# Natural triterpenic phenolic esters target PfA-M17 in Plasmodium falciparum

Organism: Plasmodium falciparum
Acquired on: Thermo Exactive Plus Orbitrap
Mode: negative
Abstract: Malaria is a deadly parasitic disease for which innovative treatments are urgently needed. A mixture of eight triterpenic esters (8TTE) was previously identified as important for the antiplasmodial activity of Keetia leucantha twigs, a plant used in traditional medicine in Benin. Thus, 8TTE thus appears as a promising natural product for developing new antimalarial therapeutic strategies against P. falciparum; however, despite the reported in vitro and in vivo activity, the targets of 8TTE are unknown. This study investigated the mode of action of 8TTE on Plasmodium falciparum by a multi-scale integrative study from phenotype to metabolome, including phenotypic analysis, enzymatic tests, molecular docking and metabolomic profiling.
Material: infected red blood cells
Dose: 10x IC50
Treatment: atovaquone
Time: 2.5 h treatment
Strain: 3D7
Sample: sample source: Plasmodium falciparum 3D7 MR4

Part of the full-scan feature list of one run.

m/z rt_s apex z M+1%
264.136 1019 8.1e5 1 15
413.337 1019 4.1e5 1 32
316.211 1019 1.7e6 1 17
343.259 1019 8.4e5 1 21
426.105 1019 3.8e5 1 15
252.196 1020 6.7e5 1 19
499.410 1020 2.6e6 1 31
429.368 1020 2.1e6 1 26
513.388 1021 2.6e6 1 31
284.215 1021 3.8e5 - -
443.347 1022 1.0e6 1 28
345.274 1022 5.4e5 1 20
261.133 1022 2.3e6 1 14
332.260 1023 9.3e5 1 17
285.253 1023 9.3e5 1 16
531.399 1023 5.0e5 - -
318.191 1025 4.0e5 1 17
284.187 1027 2.7e6 1 16
355.295 1027 7.1e5 1 22
483.415 1029 1.0e6 1 29
497.394 1029 6.7e5 - -
300.217 1029 4.9e5 1 19
445.697 1031 7.2e5 2 42
256.154 1032 1.4e6 1 15
284.258 1032 1.0e6 1 18
302.159 1032 6.4e5 1 16
359.254 1032 2.5e6 - -
351.264 1032 7.1e5 1 24
258.133 1034 3.7e6 1 14
360.257 1034 4.9e5 - -
299.233 1034 4.3e5 1 18
355.259 1036 8.7e5 1 21
258.170 1036 8.5e5 1 14
332.207 1038 2.9e6 1 17
368.183 1038 9.6e5 1 17
397.305 1039 3.6e6 1 24
337.285 1039 4.8e5 1 20
278.175 1040 3.0e6 1 17
338.196 1040 1.2e6 1 18
271.238 1040 6.6e5 1 18
545.342 1041 1.2e6 1 29
491.311 1042 8.0e5 1 33
425.300 1042 4.5e5 1 25
441.295 1042 1.3e6 1 25
512.368 1042 4.2e5 1 28
499.301 1042 3.9e5 1 27
371.253 1042 3.8e5 1 22
353.047 1043 3.9e6 1 21
353.279 1043 2.8e6 1 21
425.264 1043 1.8e6 1 25
552.436 1043 1.6e6 1 36
459.306 1043 9.6e5 1 25
399.321 1044 3.1e6 1 25
339.300 1044 1.1e6 1 22
439.279 1044 6.8e5 - -
427.316 1045 5.9e5 1 28
457.290 1046 6.9e5 1 27
428.311 1046 6.0e5 1 25
296.185 1046 1.1e6 1 18
422.301 1046 9.6e5 1 26
375.277 1046 4.9e5 1 23
302.232 1046 4.5e5 1 16
274.201 1047 3.9e6 1 16
282.170 1047 4.7e5 1 15
356.206 1047 4.9e5 1 20
485.430 1048 7.6e5 1 33
250.180 1048 7.2e5 1 17
499.410 1048 3.6e6 1 30
429.368 1048 8.8e5 1 25
480.415 1048 6.0e5 1 28
330.227 1048 4.7e5 1 19
331.264 1048 4.6e5 1 15
316.211 1049 2.7e6 1 19
332.260 1049 2.1e6 1 16
260.149 1049 1.6e6 1 13
266.211 1049 7.9e5 1 20
262.165 1049 6.6e5 1 14
457.399 1049 5.9e5 1 27
433.355 1049 4.3e5 1 31
264.136 1049 4.2e5 - -
624.529 1051 5.1e5 1 39
497.394 1051 4.2e5 - -
436.316 1052 2.6e6 1 27
566.451 1052 8.9e5 1 37
282.243 1052 1.3e6 1 18
434.301 1052 5.3e5 1 27
541.347 1052 5.2e5 - -
564.436 1052 4.7e5 1 39
485.321 1052 4.0e5 1 26
441.332 1053 2.0e6 1 24
385.269 1054 2.4e6 1 23
400.232 1054 8.6e5 - -
287.165 1054 7.0e5 - -
502.177 1054 4.7e5 1 21
288.162 1054 2.9e6 - -
510.389 1054 2.5e6 1 28
314.196 1054 1.9e6 1 18
475.277 1054 1.6e6 1 22
308.147 1054 1.6e6 1 14
316.175 1054 1.0e6 1 16
483.305 1054 7.0e5 1 27
331.172 1054 6.7e5 - -
262.120 1054 6.6e5 1 13
511.337 1054 6.3e5 1 29
302.159 1054 6.0e5 1 17
413.354 1054 5.7e5 - -
402.248 1054 5.6e5 - -
473.321 1055 3.1e6 1 25
284.185 1055 2.9e6 1 16
459.306 1055 2.4e6 1 26
332.168 1055 1.3e6 1 13
424.089 1055 9.4e5 1 17
525.352 1055 8.0e5 1 29
278.115 1055 6.4e5 1 17
386.253 1055 6.3e5 1 21
526.384 1055 4.9e5 2 52
293.179 1055 4.2e5 - -
527.404 1055 3.9e6 1 30
439.280 1055 2.0e6 1 26
452.312 1055 7.6e5 1 30
543.399 1055 6.4e5 1 33
522.353 1055 5.8e5 1 30
454.326 1055 5.5e5 1 24
471.342 1055 5.4e5 1 31
300.217 1057 7.1e5 - -
306.191 1057 2.0e6 - -
457.326 1057 1.8e6 1 26
300.181 1057 6.4e5 1 17
310.237 1057 4.5e5 1 19
289.212 1057 4.0e5 1 17
439.316 1058 3.5e6 1 25
258.170 1058 9.2e5 1 13
395.290 1059 4.4e5 1 29
471.306 1059 2.8e6 1 25
423.285 1059 6.0e5 1 26
300.217 1060 1.0e6 1 18
545.415 1060 6.1e5 1 29
294.243 1060 3.9e5 - -
296.258 1060 5.0e5 1 20
507.342 1061 1.9e6 1 29
280.131 1061 4.4e5 - -
316.167 1061 3.8e5 1 19
353.280 1062 2.4e6 1 21
253.155 1063 7.8e5 1 13
368.243 1063 5.9e5 1 21
262.180 1063 5.2e5 1 16
460.290 1063 4.9e5 1 25
358.258 1063 6.2e5 1 22
469.363 1063 5.3e5 1 27
501.316 1063 4.0e5 1 30
308.126 1064 3.4e6 1 15
332.170 1064 1.4e6 1 17
537.352 1064 8.4e5 1 33
485.285 1064 5.4e5 1 27
446.238 1064 4.2e5 1 26
432.259 1064 8.2e5 1 24
502.348 1064 6.5e5 1 29
444.295 1064 4.6e5 1 24
264.160 1065 9.5e5 1 17
324.180 1065 6.1e5 1 19
271.154 1065 7.5e5 - -
339.300 1066 4.8e5 1 22
400.232 1067 1.2e6 1 23
515.295 1067 6.8e5 1 25
408.274 1068 8.1e5 1 25
340.248 1068 6.8e5 1 21
374.253 1068 4.1e5 1 27
282.206 1068 1.6e6 1 16
356.243 1068 1.3e6 1 20
411.321 1069 6.9e5 1 26
360.238 1069 1.4e6 1 18
268.154 1069 1.0e6 1 16
282.243 1071 1.3e6 1 19
459.306 1071 7.9e5 - -
283.238 1071 4.9e5 - -
533.415 1072 2.2e6 1 31
573.409 1072 1.8e6 1 34
284.186 1072 1.7e6 1 17
320.206 1072 6.9e5 1 18
327.264 1072 4.6e5 - -
369.274 1072 3.8e5 - -
270.206 1073 1.4e6 1 17
601.513 1073 1.1e6 1 36
547.430 1073 9.9e5 1 33
581.451 1073 7.2e5 1 29
406.277 1073 6.7e5 1 18
545.415 1073 5.2e5 1 35
459.378 1073 4.8e5 1 29
384.238 1073 4.1e5 1 21
353.279 1073 1.7e6 1 23
530.404 1073 5.3e5 1 30
301.212 1074 1.1e6 - -
362.270 1074 8.4e5 1 18
557.414 1075 2.9e6 1 28
289.164 1075 1.6e6 1 16
270.134 1075 1.3e6 - -
483.305 1075 7.3e5 1 23
271.154 1075 7.1e5 - -
300.263 1075 6.2e5 - -
292.131 1075 3.8e5 - -
599.461 1075 6.0e5 1 26
515.441 1075 3.9e5 1 34
544.430 1075 3.8e5 - -
514.409 1076 2.4e6 1 30
585.518 1076 1.8e6 1 41
344.206 1076 1.1e6 1 21
526.456 1076 9.2e5 1 30
584.498 1076 8.5e5 1 36
510.425 1076 5.4e5 - -
545.451 1076 5.3e5 1 40
509.430 1076 5.1e5 1 25
496.399 1076 5.0e5 - -
539.441 1076 4.7e5 - -
343.259 1076 4.0e6 1 21
511.409 1076 2.9e6 1 31
260.149 1076 2.6e6 1 13
568.503 1076 2.4e6 - -
531.435 1076 2.4e6 1 30
514.456 1076 2.3e6 1 31
390.282 1076 2.1e6 1 22
529.420 1076 2.0e6 1 35
366.261 1076 1.4e6 1 18
389.286 1076 1.2e6 1 16
460.362 1076 1.1e6 1 21
344.279 1076 1.1e6 - -
330.191 1076 1.0e6 1 20
320.234 1076 1.0e6 1 19
591.505 1076 1.0e6 1 30
528.435 1076 9.9e5 1 35
304.175 1076 9.8e5 - -
555.435 1076 9.3e5 1 29
499.410 1076 9.2e5 1 39
458.347 1076 8.8e5 1 33
583.466 1076 8.7e5 - -
344.243 1076 8.3e5 - -
326.232 1076 8.2e5 1 21
386.309 1076 7.4e5 - -
610.550 1076 7.2e5 1 42
543.399 1076 7.0e5 1 26
380.246 1076 5.9e5 - -
482.203 1076 5.9e5 - -
457.363 1076 5.3e5 - -
582.482 1076 5.0e5 1 53
558.446 1076 4.4e5 - -
598.477 1076 4.4e5 1 31
421.342 1076 4.3e5 - -
495.415 1076 4.2e5 - -
371.290 1076 4.0e5 - -
555.472 1076 3.9e5 - -
585.482 1076 3.9e5 - -
543.435 1077 2.5e6 1 34
289.211 1077 2.2e6 1 16
302.159 1077 5.6e5 - -
444.367 1077 5.0e5 1 27
527.404 1077 3.5e6 1 35
542.451 1077 3.2e6 1 30
653.556 1077 1.2e6 1 46
252.196 1077 4.8e5 - -
499.337 1077 4.6e5 - -
314.269 1077 4.5e5 - -
385.305 1078 2.7e6 - -
499.446 1078 8.0e5 1 29
569.507 1078 5.8e5 - -
278.152 1078 5.8e5 - -
516.424 1078 5.3e5 - -
456.295 1078 4.9e5 - -
587.461 1078 4.7e5 1 40
569.451 1078 4.6e5 - -
515.331 1078 4.5e5 - -
524.404 1078 4.4e5 - -
553.456 1078 3.8e6 1 37
257.186 1078 2.2e6 1 16
508.410 1078 1.9e6 1 31
485.357 1078 1.3e6 1 25
318.190 1078 1.3e6 1 18
348.271 1078 8.6e5 - -
458.310 1078 4.4e5 - -
304.192 1078 4.1e5 - -
485.321 1079 4.1e6 1 28
282.171 1079 1.8e6 1 15
541.383 1079 1.3e6 1 24
466.326 1079 1.1e6 1 24
511.373 1079 8.0e5 1 25
254.175 1079 5.9e5 - -
458.274 1079 4.6e5 - -
447.296 1079 4.4e5 - -
500.332 1079 4.3e5 - -
455.347 1079 4.0e5 - -
487.337 1079 3.9e5 - -
439.279 1079 3.8e5 - -
466.290 1080 3.8e6 1 25
328.211 1080 3.3e6 1 20
522.352 1080 9.8e5 1 32
501.316 1080 4.7e5 1 30
442.279 1080 4.1e5 - -
471.342 1080 3.5e6 1 25
541.347 1080 2.8e6 1 30
255.123 1080 2.4e6 1 14
485.285 1080 2.4e6 1 27
511.337 1080 1.8e6 1 30
356.243 1080 1.0e6 1 20
515.295 1080 6.5e5 - -
597.409 1080 6.3e5 1 33
487.300 1080 5.0e5 - -
387.285 1080 4.3e5 - -
264.136 1081 1.3e6 1 15
457.326 1081 1.2e6 - -
340.248 1081 7.2e5 1 24
527.368 1081 6.7e5 1 28
388.269 1081 5.0e5 - -
300.217 1081 6.3e5 - -
275.185 1082 4.5e5 - -
565.456 1082 2.6e6 1 33
368.242 1082 6.8e5 1 23
288.172 1082 5.8e5 - -
489.316 1082 5.8e5 - -
452.311 1082 5.6e5 - -
331.222 1082 5.2e5 - -
301.175 1083 4.6e5 - -
316.167 1083 4.2e5 - -
351.264 1085 2.1e6 1 23
525.425 1085 9.3e5 1 27
298.274 1085 3.9e5 - -
253.191 1086 2.1e6 1 15
512.441 1086 4.6e5 - -
300.180 1086 2.9e6 1 16
507.342 1086 1.9e6 1 30
469.290 1087 2.5e6 1 22
525.352 1087 2.4e6 1 33
450.296 1087 2.2e6 1 28
540.363 1087 1.7e6 1 32
539.332 1087 1.1e6 1 28
459.306 1087 8.3e5 1 23
513.353 1087 7.8e5 - -
454.325 1087 7.7e5 1 31
480.342 1087 7.4e5 1 31
578.415 1087 7.4e5 1 32
465.295 1087 7.0e5 1 31
497.321 1087 5.2e5 1 44
473.321 1087 3.0e6 - -
287.196 1087 1.8e6 1 16
499.301 1087 1.7e6 1 30
332.169 1087 1.3e6 - -
262.120 1087 9.2e5 - -
261.169 1087 8.4e5 1 17
400.232 1087 6.6e5 1 23
556.357 1087 5.6e5 - -
511.409 1088 4.0e6 1 31
475.277 1088 3.6e6 1 26
256.227 1088 7.2e5 1 21
585.410 1088 6.6e5 1 33
553.347 1088 5.4e5 1 27
413.356 1089 6.0e5 - -
288.161 1089 4.6e5 - -
436.218 1089 3.9e5 - -
471.305 1089 3.4e6 1 25
523.337 1089 2.3e6 1 29
484.337 1089 1.7e6 1 30
443.311 1089 1.6e6 1 24
474.325 1089 8.1e5 - -
537.352 1089 6.1e5 1 31
529.347 1090 4.2e6 1 30
308.147 1090 1.4e6 1 19
424.089 1090 1.3e6 1 14
526.420 1090 1.1e6 1 32
441.296 1090 6.1e5 - -
331.172 1090 6.0e5 - -
386.253 1090 5.9e5 - -
472.289 1090 5.3e5 1 27
482.358 1090 5.0e5 - -
317.207 1090 2.6e6 1 18
470.321 1090 1.5e6 1 28
284.252 1090 1.2e6 - -
543.363 1090 8.3e5 1 31
310.165 1091 1.2e6 1 21
451.316 1091 1.1e6 1 27
526.348 1091 4.3e5 - -
284.186 1091 2.9e6 1 14
495.342 1091 2.1e6 1 26
434.301 1091 2.1e6 1 27
303.191 1091 1.1e6 1 13
282.243 1091 1.1e6 1 21
362.217 1091 6.7e5 1 17
483.306 1091 6.6e5 - -
509.321 1091 5.3e5 1 29
299.269 1092 2.3e6 1 21
538.384 1092 5.5e5 1 32
576.400 1092 4.3e5 1 38
409.269 1092 4.1e5 - -
255.170 1092 1.7e6 1 14
483.342 1093 6.2e5 1 25
302.232 1094 4.6e5 - -
455.347 1094 4.6e5 - -
453.368 1094 3.9e5 - -
356.279 1094 9.4e5 1 24
346.186 1094 6.0e5 - -
384.274 1094 5.3e5 - -
315.191 1094 4.0e5 - -
441.332 1095 3.8e6 1 26
260.149 1095 1.2e6 - -
